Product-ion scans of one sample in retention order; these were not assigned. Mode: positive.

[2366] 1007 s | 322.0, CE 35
175.9 78
193.0 120
277.9 999
304.0 40

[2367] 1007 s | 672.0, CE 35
221.1 474
308.0 595
427.9 154
460.2 301
482.5 405
496.2 999
519.1 429
542.0 279
543.7 531
554.0 237
574.1 602
582.0 703
585.6 363
625.7 153
653.4 282
654.6 649

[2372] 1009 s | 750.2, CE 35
392.0 271
541.2 282
557.5 84
615.9 999
617.1 174
629.8 231
632.9 271
651.8 144
659.5 211
713.2 282
731.5 181

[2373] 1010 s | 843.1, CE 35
577.7 708
697.0 633
708.7 274
798.8 328
822.7 999

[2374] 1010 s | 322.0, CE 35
175.8 75
192.9 94
277.9 999

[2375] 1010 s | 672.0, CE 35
383.2 711
422.1 290
442.3 914
497.7 580
536.3 330
538.1 732
572.9 374
577.9 730
640.4 419
654.5 999

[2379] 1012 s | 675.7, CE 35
246.9 899
283.2 453
356.1 500
460.4 758
474.9 217
483.1 999
512.2 431
530.3 288
535.5 596
543.0 288
550.8 292
556.0 241
561.3 337
565.8 520
577.2 715
603.9 481
629.4 575

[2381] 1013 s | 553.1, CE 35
227.3 62
250.9 69
262.3 90
309.3 172
325.2 77
339.1 165
356.5 103
365.1 104
377.3 118
381.3 118
403.1 62
413.8 76
419.0 71
420.8 199
426.0 233
438.6 272
439.4 239
457.4 49
479.2 325
482.1 83
493.4 90
494.9 63
510.2 164
511.3 706
519.4 118
537.0 999
538.5 253
545.2 178

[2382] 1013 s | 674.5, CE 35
313.1 524
395.4 310
482.1 414
482.9 781
497.9 605
498.8 393
505.4 348
525.6 414
538.4 816
545.1 219
576.9 289
627.7 307
654.1 600
656.0 999
657.6 694

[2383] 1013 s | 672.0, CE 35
306.8 83
346.3 76
447.6 90
455.1 185
482.2 248
494.1 178
530.2 144
538.0 254
573.8 999
581.8 145
609.3 437
654.5 369

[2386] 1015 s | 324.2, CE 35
268.1 999

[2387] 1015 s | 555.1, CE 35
214.1 149
234.8 118
279.2 75
316.0 100
337.2 134
364.5 83
380.1 256
403.1 445
405.5 85
406.8 472
413.8 315
415.0 76
420.8 183
463.4 94
475.4 126
478.9 84
505.3 133
508.3 215
510.8 141
512.7 158
537.2 999
538.5 241

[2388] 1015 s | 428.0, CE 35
136.0 999
253.1 33
299.1 64
330.2 33
348.1 581
409.2 33
410.2 80

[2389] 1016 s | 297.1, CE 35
279.2 38
281.1 999

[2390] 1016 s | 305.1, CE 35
106.8 53
165.0 48
200.1 31
200.8 35
244.5 31
258.9 115
286.0 44
287.0 999
288.3 48

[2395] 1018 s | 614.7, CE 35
321.2 262
354.9 95
356.2 80
357.3 319
391.2 224
410.2 290
417.8 131
422.9 375
436.1 132
443.0 131
469.1 116
479.9 197
480.9 335
482.0 260
484.1 340
485.3 999
486.2 80
491.3 123
509.8 304
516.4 131
517.2 171
520.7 236
524.8 296
542.7 191
570.9 447
584.2 541
596.3 729
597.2 354

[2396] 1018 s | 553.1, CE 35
232.4 859
343.1 664
365.0 458
407.8 157
419.3 196
420.7 509
422.1 184
425.4 328
449.1 211
456.8 210
480.9 266
493.0 460
494.5 262
506.4 546
509.2 238
510.8 922
536.2 999
537.0 936

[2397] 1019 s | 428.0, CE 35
136.0 999
298.1 87
299.0 57
311.5 34
315.1 37
337.8 50
348.0 565
392.3 38

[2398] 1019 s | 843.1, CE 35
501.0 162
528.8 722
649.0 375
662.7 652
666.6 761
679.3 561
708.8 422
713.8 761
744.9 999
752.4 364
824.8 606

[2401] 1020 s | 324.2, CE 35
212.1 35
268.1 999

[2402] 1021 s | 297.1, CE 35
279.0 48
281.0 999

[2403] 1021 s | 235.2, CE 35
118.0 999
132.0 76
179.1 148
188.9 38

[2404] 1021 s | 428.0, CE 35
136.0 999
158.8 32
299.0 60
315.1 46
330.1 55
348.1 518
410.1 42

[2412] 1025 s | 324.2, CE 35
213.0 41
268.1 332
269.1 999
307.1 53

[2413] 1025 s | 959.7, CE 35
860.9 999

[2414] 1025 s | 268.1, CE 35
135.9 999
212.0 62

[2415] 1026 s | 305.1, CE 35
174.9 41
200.2 56
258.9 67
274.9 42
287.0 999
288.1 44

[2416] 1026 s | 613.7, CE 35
212.1 110
221.0 34
272.9 34
355.1 627
364.7 176
460.0 127
463.1 37
479.0 151
484.2 999
485.1 68
503.2 96
522.9 95
524.1 51
538.9 62
540.9 37
569.9 155
595.3 118
596.1 239
597.6 59

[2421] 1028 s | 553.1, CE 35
176.3 300
211.1 105
258.0 94
288.4 135
303.0 196
308.9 179
361.0 279
363.2 463
372.8 157
378.9 199
386.9 598
395.0 271
409.0 227
418.5 471
420.9 330
424.1 999
428.1 435
436.7 299
446.6 249
455.0 306
463.0 381
465.7 258
476.9 301
489.9 279
493.1 674
509.1 631
516.8 227
534.9 947

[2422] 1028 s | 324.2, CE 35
213.0 44
268.1 288
269.1 999
307.0 51

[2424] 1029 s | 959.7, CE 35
608.1 999
682.6 597

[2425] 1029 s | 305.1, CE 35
112.9 41
165.0 75
199.0 50
200.1 34
259.1 80
287.0 999
287.7 53

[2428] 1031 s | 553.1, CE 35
188.8 117
227.0 83
235.3 90
307.1 145
321.1 172
360.0 124
360.9 87
363.2 656
363.9 227
387.0 309
405.2 76
414.0 92
415.3 83
422.6 214
448.0 617
455.0 255
455.9 151
464.1 159
477.1 120
478.7 111
489.6 423
490.8 124
493.0 999
507.7 138
509.6 158
535.1 269

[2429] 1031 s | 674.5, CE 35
386.8 681
422.9 213
482.1 984
482.9 199
507.8 260
518.7 820
537.8 400
539.9 999
541.1 882
542.9 214
544.9 634
555.2 375
583.6 796
584.3 656
638.1 935
655.5 651

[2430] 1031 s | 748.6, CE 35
405.0 237
543.9 362
560.3 566
572.2 679
600.6 515
644.0 945
649.8 745
650.9 818
658.1 999

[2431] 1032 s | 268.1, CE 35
136.0 999
212.0 57
250.1 35

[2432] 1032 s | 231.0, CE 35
115.0 68
126.8 55
131.0 64
140.8 64
142.3 43
143.0 48
145.0 145
158.2 105
158.8 573
164.2 47
166.1 45
168.1 108
168.9 119
170.0 49
170.9 43
185.0 478
189.1 140
189.9 204
192.1 94
194.1 52
202.9 282
203.8 41
212.9 999
214.2 213
214.9 172
216.1 124
222.1 50
224.5 135

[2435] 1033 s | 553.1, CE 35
243.0 89
253.1 376
306.8 176
309.1 400
323.1 89
327.2 326
361.2 353
363.0 489
403.2 531
405.4 516
423.9 469
446.4 157
449.2 79
454.8 391
463.1 613
477.0 225
481.0 545
493.0 999
507.1 302
508.6 99
509.4 178
516.4 148
524.2 312
525.2 89
534.7 264
535.7 458
543.8 108

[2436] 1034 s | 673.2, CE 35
303.2 203
456.2 283
480.8 432
496.9 786
499.1 97
508.9 282
526.8 131
537.2 353
538.2 300
544.1 272
574.8 144
584.2 248
613.1 119
628.7 999
655.2 816
656.4 179

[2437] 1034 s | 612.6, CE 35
255.9 111
269.1 136
271.0 152
297.3 120
318.1 195
348.1 413
355.1 189
366.5 121
420.4 456
421.0 463
435.8 85
439.9 127
466.4 271
476.4 136
484.0 999
488.1 171
508.9 204
514.2 206
522.7 211
538.4 132
571.3 621
595.4 547

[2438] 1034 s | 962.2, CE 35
756.6 999
945.3 839

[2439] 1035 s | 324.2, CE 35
213.0 35
268.2 313
269.1 999
307.1 31

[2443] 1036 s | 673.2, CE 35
338.2 268
424.0 73
427.1 79
461.3 131
481.3 269
483.0 177
526.7 216
538.8 79
540.7 101
574.9 999
581.2 72
600.5 397
609.7 529
655.0 451
655.7 60

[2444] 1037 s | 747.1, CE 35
365.0 138
502.7 666
505.2 348
551.0 335
583.2 220
618.0 336
649.2 999
657.2 449
728.5 214

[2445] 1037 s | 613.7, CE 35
307.3 58
322.8 65
326.4 37
338.2 56
348.2 130
355.1 636
356.3 174
421.1 134
476.3 47
480.2 74
484.1 999
484.8 126
514.8 57
515.8 128
522.7 84
529.8 74
538.4 150
551.1 275
594.9 234
596.5 174

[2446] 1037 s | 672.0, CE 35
269.4 104
348.2 470
349.5 490
415.3 434
467.0 507
475.6 246
542.2 538
567.1 528
573.8 999
582.0 326
587.2 529
606.1 629
614.3 212
634.0 567
637.2 629
655.5 346

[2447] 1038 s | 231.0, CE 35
71.0 42
129.9 52
130.9 78
134.9 39
140.9 46
145.1 108
158.9 999
166.1 31
169.1 123
170.1 37
174.0 34
175.0 47
182.9 32
184.0 100
184.9 225
186.9 73
188.0 62
189.2 160
190.0 183
195.1 73
200.0 77
202.1 48
203.0 346
210.6 34
211.9 55
213.0 710
214.1 108
230.8 31

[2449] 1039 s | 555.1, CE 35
191.0 94
226.2 61
276.9 58
350.7 58
365.2 327
379.0 55
403.3 117
407.2 164
418.9 52
420.5 85
426.2 82
433.6 43
437.8 85
439.4 46
450.9 65
479.3 194
495.4 178
511.1 41
518.8 59
525.0 106
536.8 999
538.4 215

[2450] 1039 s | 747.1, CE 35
354.1 89
404.1 97
413.0 290
481.0 207
523.1 272
552.5 129
555.1 344
594.9 248
611.6 207
625.2 359
649.0 999
657.3 89
680.8 200
729.3 73

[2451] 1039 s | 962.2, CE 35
769.8 999

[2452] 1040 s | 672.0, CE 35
271.0 279
294.8 358
336.8 187
346.2 110
441.2 333
480.2 233
481.1 448
519.6 562
521.3 172
536.1 731
537.3 224
543.1 989
556.0 769
573.7 264
625.7 560
628.0 999
635.3 391
653.7 294

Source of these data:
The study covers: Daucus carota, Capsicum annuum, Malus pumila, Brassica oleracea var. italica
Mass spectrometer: LTQ-FT (Thermo Fisher Scientific)
Sample: isolate: KDRI2022_SE62_KP013; organism: Spinacia oleracea; tissue: shoot
Title: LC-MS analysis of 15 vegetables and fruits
